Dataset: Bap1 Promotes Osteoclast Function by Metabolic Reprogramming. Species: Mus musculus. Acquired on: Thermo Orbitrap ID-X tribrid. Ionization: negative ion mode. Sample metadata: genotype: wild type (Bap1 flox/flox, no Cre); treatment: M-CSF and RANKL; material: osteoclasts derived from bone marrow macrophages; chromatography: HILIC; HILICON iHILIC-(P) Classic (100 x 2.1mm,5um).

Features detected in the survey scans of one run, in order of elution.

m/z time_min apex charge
227.104 1.26 1.4e4 -
321.135 1.26 1.4e4 -
387.189 1.26 1.4e4 -
511.289 1.26 1.3e4 -
474.257 1.26 1.3e4 -
438.236 1.26 1.2e4 -
529.300 1.26 1.2e4 -
620.341 1.26 1.1e4 -
478.231 1.26 9.7e3 -
127.015 1.26 9.7e3 -
451.220 1.26 9.5e3 -
127.051 1.26 9.2e3 -
102.056 1.26 9.2e3 -
125.036 1.26 8.7e3 -
116.025 1.26 8.4e3 -
273.135 1.26 7.8e3 -
124.040 1.26 7.6e3 -
175.061 1.26 7.0e3 -
139.051 1.26 6.7e3 -
380.183 1.29 3.9e4 -
508.289 1.29 3.0e4 -
456.247 1.29 3.0e4 -
346.162 1.29 2.7e4 -
499.289 1.29 2.6e4 -
144.045 1.29 2.4e4 -
146.025 1.29 1.8e4 -
97.041 1.29 1.7e4 -
106.041 1.29 1.7e4 -
148.906 1.29 1.6e4 -
95.025 1.29 1.5e4 -
148.040 1.29 1.5e4 -
485.273 1.29 1.3e4 -
369.178 1.29 1.1e4 -
486.258 1.29 1.1e4 -
249.092 1.29 1.0e4 -
458.226 1.29 1.0e4 -
527.284 1.29 1.0e4 -
90.010 1.29 8.9e3 -
417.199 1.29 8.5e3 -
238.109 1.29 8.5e3 -
112.040 1.29 6.2e3 -
150.056 1.29 5.5e3 -
100.023 1.31 3.1e4 -
137.036 1.31 3.0e4 -
570.340 1.31 2.5e4 -
415.220 1.31 2.3e4 -
191.083 1.31 2.3e4 -
628.325 1.31 2.0e4 -
226.552 1.31 1.7e4 -
328.151 1.31 1.6e4 -
343.162 1.31 1.4e4 -
553.805 1.31 1.2e4 -
147.030 1.31 1.0e4 -
93.046 1.31 9.6e3 -
71.014 1.31 8.9e3 -
352.151 1.31 8.8e3 -
444.210 1.31 8.4e3 -
100.040 1.31 8.2e3 -
749.534 1.31 6.9e3 -
320.128 1.31 6.8e3 -
409.236 1.34 4.0e4 -
554.309 1.34 3.2e4 -
489.715 1.34 3.1e4 2
581.252 1.34 3.1e4 -
426.236 1.34 2.8e4 -
554.346 1.34 2.8e4 -
301.130 1.34 2.7e4 -
411.225 1.34 2.6e4 -
138.056 1.34 2.6e4 -
322.141 1.34 2.4e4 -
568.362 1.34 2.3e4 -
347.150 1.34 2.1e4 -
537.331 1.34 1.9e4 -
162.023 1.34 1.8e4 -
335.065 1.34 1.6e4 -
580.326 1.34 1.6e4 -
155.082 1.34 1.2e4 -
435.252 1.34 1.2e4 -
213.012 1.34 1.0e4 -
114.020 1.34 1.0e4 -
239.140 1.34 9.1e3 -
145.087 1.34 8.5e3 -
193.108 1.37 3.8e4 -
233.060 1.37 1.5e4 -
143.119 1.37 1.5e4 -
568.310 1.37 1.1e4 -
161.045 1.37 9.1e3 -
597.325 1.40 2.8e4 1
407.194 1.40 2.5e4 -
332.128 1.40 2.3e4 -
553.304 1.40 2.1e4 -
204.067 1.40 1.9e4 -
363.167 1.40 1.7e4 -
360.312 1.40 1.6e4 -
433.174 1.40 1.2e4 -
432.192 1.40 9.4e3 -
136.077 1.40 5.5e3 -
497.274 1.42 4.0e4 1
130.087 1.42 3.5e4 -
389.204 1.42 3.1e4 -
124.007 1.42 2.7e4 -
308.125 1.42 2.6e4 -
219.081 1.42 2.1e4 -
820.574 1.42 1.5e4 -
289.103 1.42 1.5e4 -
498.199 1.42 1.4e4 -
93.001 1.42 1.2e4 -
164.072 1.42 1.1e4 -
202.595 1.42 7.9e3 -
419.214 1.42 7.6e3 -
94.030 1.42 6.8e3 -
288.120 1.42 6.3e3 -
225.088 1.42 5.5e3 -
125.899 1.42 4.3e3 -
169.087 1.42 4.2e3 -
430.231 1.45 4.1e4 -
213.124 1.45 3.3e4 -
217.083 1.45 3.1e4 -
371.193 1.45 3.0e4 -
241.073 1.45 3.0e4 -
341.183 1.45 2.8e4 -
372.214 1.45 2.7e4 -
428.252 1.45 2.3e4 -
86.025 1.45 2.3e4 -
795.434 1.45 2.1e4 -
205.065 1.45 2.0e4 -
423.200 1.45 1.7e4 -
472.242 1.45 1.7e4 -
406.198 1.45 1.6e4 -
302.135 1.45 1.6e4 -
393.178 1.45 1.5e4 -
403.183 1.45 1.4e4 -
113.036 1.45 1.3e4 -
392.182 1.45 1.2e4 -
449.203 1.45 1.2e4 -
187.061 1.45 1.2e4 -
464.216 1.45 1.2e4 -
460.241 1.45 1.2e4 -
119.025 1.45 1.1e4 -
248.973 1.45 8.4e3 -
92.022 1.45 7.3e3 -
504.247 1.45 7.1e3 -
818.558 1.45 6.3e3 -
168.014 1.48 3.7e4 -
412.220 1.48 3.7e4 -
424.221 1.48 3.6e4 -
569.251 1.48 3.4e4 -
272.260 1.48 3.4e4 -
358.198 1.48 3.3e4 -
401.204 1.48 3.3e4 -
416.215 1.48 3.0e4 -
255.633 1.48 2.9e4 -
560.293 1.48 2.6e4 -
173.497 1.48 2.6e4 -
349.151 1.48 2.6e4 -
331.141 1.48 2.4e4 -
270.146 1.48 2.4e4 -
187.072 1.48 2.2e4 -
475.290 1.48 2.2e4 -
338.136 1.48 2.2e4 -
338.183 1.48 1.9e4 -
155.046 1.48 1.9e4 -
428.215 1.48 1.8e4 -
276.102 1.48 1.8e4 -
513.268 1.48 1.8e4 -
379.162 1.48 1.8e4 -
357.178 1.48 1.8e4 -
508.241 1.48 1.8e4 -
543.279 1.48 1.8e4 -
132.015 1.48 1.7e4 -
142.051 1.48 1.6e4 -
364.199 1.48 1.5e4 -
373.155 1.48 1.5e4 -
372.189 1.48 1.4e4 -
483.257 1.48 1.3e4 -
123.902 1.48 1.2e4 -
446.225 1.48 1.2e4 -
332.146 1.48 1.2e4 -
398.204 1.48 1.2e4 -
499.253 1.48 1.2e4 -
366.167 1.48 1.2e4 -
316.134 1.48 1.2e4 -
501.268 1.48 1.1e4 -
531.280 1.48 1.1e4 -
172.958 1.48 1.1e4 -
471.258 1.48 1.0e4 -
419.194 1.48 9.5e3 -
429.236 1.48 9.3e3 -
306.077 1.48 8.7e3 -
297.243 1.48 7.3e3 -
463.220 1.48 7.0e3 -
144.030 1.48 6.9e3 -
156.001 1.48 6.8e3 -
476.215 1.51 3.4e4 -
237.099 1.51 3.3e4 -
334.141 1.51 3.0e4 -
395.205 1.51 2.9e4 -
351.102 1.51 1.9e4 -
435.188 1.51 1.2e4 -
125.900 1.51 6.4e3 -
158.987 1.54 1.7e4 -
387.169 1.54 1.4e4 3
100.986 1.54 6.9e3 -
141.021 1.54 4.7e3 -
133.087 1.54 4.6e3 -
114.936 1.57 4.0e4 -
281.099 1.57 2.5e4 1
89.027 1.57 1.1e4 -
749.527 1.57 3.2e3 -
121.041 1.59 3.5e4 -
108.045 1.59 6.9e3 -
215.838 1.59 6.0e3 -
299.202 1.59 4.2e3 -
92.034 1.62 5.6e3 -
584.359 1.62 4.3e3 -
532.245 1.62 3.8e3 -
575.286 1.65 1.1e4 -
722.516 1.65 3.4e3 -
356.103 1.65 2.0e3 -
235.954 1.68 3.9e3 -
165.067 1.68 3.3e3 -
89.030 1.68 3.2e3 -
196.028 1.71 2.1e4 -
125.036 1.71 1.5e4 -
186.046 1.71 1.3e4 -
304.079 1.71 9.9e3 -
135.050 1.71 3.5e3 -
178.018 1.74 2.8e4 -
89.027 1.74 1.4e4 -
241.083 1.74 1.3e4 -
500.281 1.74 3.9e3 -
449.202 1.74 3.6e3 -
146.926 1.74 3.5e3 -
291.099 1.74 3.3e3 -
273.135 1.74 3.2e3 -
199.098 1.74 2.1e3 -
103.040 1.77 3.8e4 -
281.114 1.77 3.3e4 -
181.051 1.77 2.0e4 -
473.263 1.77 1.5e4 -
236.127 1.77 1.4e4 2
359.139 1.77 1.3e4 -
480.211 1.77 1.3e4 -
89.030 1.77 3.9e3 -
396.209 1.77 3.0e3 -
141.103 1.77 2.9e3 -
105.046 1.77 2.0e3 -
409.173 1.77 2.0e3 -
88.040 1.80 2.9e4 -
327.167 1.80 1.4e4 -
129.103 1.80 6.8e3 -
199.072 1.80 6.6e3 -
163.061 1.80 4.3e3 -
260.071 1.80 3.5e3 -
133.051 1.80 3.4e3 -
300.157 1.80 3.2e3 -
270.110 1.80 3.1e3 -
122.036 1.80 2.3e3 -
377.150 1.80 2.3e3 -
342.186 1.80 2.2e3 -
150.023 1.80 2.2e3 -
257.140 1.80 1.5e3 -
83.025 1.82 3.4e4 -
114.937 1.82 3.1e4 -
152.006 1.82 2.3e4 -
181.029 1.82 1.6e4 -
117.035 1.82 9.0e3 -
230.138 1.82 6.4e3 -
569.253 1.82 5.1e3 -
828.395 1.82 4.4e3 1
223.040 1.82 3.8e3 -
498.187 1.82 3.5e3 -
196.073 1.82 2.9e3 -
476.233 1.82 2.7e3 -
129.092 1.82 2.5e3 -
138.020 1.82 2.1e3 -
476.216 1.85 3.2e4 1
334.141 1.85 3.0e4 1
435.188 1.85 7.8e3 -
539.216 1.85 6.6e3 -
375.189 1.85 6.1e3 -
175.061 1.85 4.7e3 -
301.146 1.85 4.0e3 -
413.225 1.85 3.7e3 -
159.077 1.85 3.5e3 -
363.090 1.85 3.2e3 -
253.087 1.85 2.9e3 -
155.082 1.85 2.8e3 -
415.219 1.85 2.3e3 -
151.999 1.88 3.4e4 -
305.012 1.88 1.7e4 -
504.113 1.88 1.1e4 1
358.198 1.88 9.0e3 -
558.189 1.88 5.6e3 -
329.147 1.88 4.4e3 -
441.131 1.88 3.8e3 -
459.247 1.88 2.0e3 -
88.040 1.91 3.3e4 -
229.135 1.91 3.0e4 -
93.009 1.91 2.9e4 -
96.977 1.91 2.0e4 -
660.302 1.91 1.2e4 -
79.957 1.91 7.6e3 -
175.047 1.91 7.2e3 -
326.994 1.91 5.1e3 -
184.073 1.91 4.5e3 -
471.141 1.91 3.9e3 -
560.290 1.91 3.9e3 -
352.151 1.91 3.8e3 -
251.928 1.91 3.8e3 -
406.173 1.91 3.4e3 -
144.057 1.91 2.9e3 -
419.194 1.91 2.9e3 -
425.151 1.91 1.9e3 -
260.125 1.94 1.5e4 -
279.643 1.94 1.2e4 2
416.215 1.94 8.6e3 -
309.108 1.94 8.5e3 -
356.662 1.94 8.4e3 -
370.093 1.94 7.9e3 -
208.062 1.94 7.6e3 -
387.209 1.94 7.6e3 -
137.940 1.94 6.1e3 -
255.633 1.94 5.9e3 -
363.573 1.94 5.9e3 -
149.987 1.94 5.1e3 -
108.977 1.94 4.9e3 -
447.952 1.94 4.8e3 -
273.125 1.94 4.5e3 -
151.993 1.94 4.2e3 -
457.242 1.94 4.2e3 -
679.320 1.94 4.1e3 -
139.051 1.94 4.1e3 -
446.226 1.94 3.8e3 -
596.307 1.94 3.8e3 -
152.010 1.94 3.7e3 -
482.157 1.94 3.5e3 -
302.155 1.94 2.6e3 -
154.051 1.94 2.5e3 -
129.031 1.94 2.3e3 -
318.131 1.94 1.8e3 -
308.116 1.97 3.3e4 1
111.020 1.97 1.9e4 -
253.131 1.97 1.8e4 -
217.083 1.97 1.6e4 -
335.136 1.97 1.6e4 -
173.984 1.97 1.2e4 -
301.057 1.97 1.1e4 -
660.296 1.97 1.1e4 -
162.023 1.97 1.0e4 -
161.009 1.97 7.6e3 -
201.113 1.97 7.4e3 -
559.253 1.97 6.4e3 -
262.087 1.97 5.5e3 -
361.172 1.97 5.5e3 -
440.216 1.97 5.1e3 -
581.260 1.97 5.1e3 -
398.205 1.97 5.0e3 -
79.030 1.97 4.6e3 -
79.957 1.97 4.3e3 -
302.118 1.97 4.2e3 -
381.190 1.97 4.0e3 -
455.226 1.97 3.8e3 -
388.184 1.97 3.4e3 -
432.210 1.97 3.4e3 -
347.139 1.97 3.3e3 -
333.124 1.97 3.3e3 -
185.155 1.97 3.2e3 -
503.118 1.97 2.7e3 -
416.161 1.97 2.5e3 -
512.273 1.97 2.4e3 -
443.227 1.97 2.3e3 -
454.162 1.97 2.0e3 -
213.077 1.97 2.0e3 -
343.162 2.00 3.4e4 1
372.189 2.00 1.7e4 -
325.967 2.00 8.8e3 -
600.302 2.00 8.4e3 -
350.109 2.00 8.2e3 -
235.040 2.00 7.4e3 -
387.503 2.00 5.9e3 -
485.237 2.00 5.6e3 -
267.110 2.00 5.1e3 -
205.065 2.00 4.6e3 -
357.089 2.00 4.5e3 -
242.625 2.00 4.2e3 -
486.258 2.00 4.2e3 -
168.050 2.00 4.1e3 -
367.198 2.00 3.9e3 -
429.941 2.00 3.9e3 -
137.072 2.00 3.5e3 -
487.253 2.00 3.4e3 -
484.171 2.00 3.4e3 -
489.215 2.00 3.2e3 -
473.237 2.00 2.9e3 -
728.153 2.00 2.0e3 -
93.009 2.03 2.6e4 -
155.010 2.03 1.8e4 -
140.986 2.03 6.4e3 -
126.031 2.03 4.0e3 -
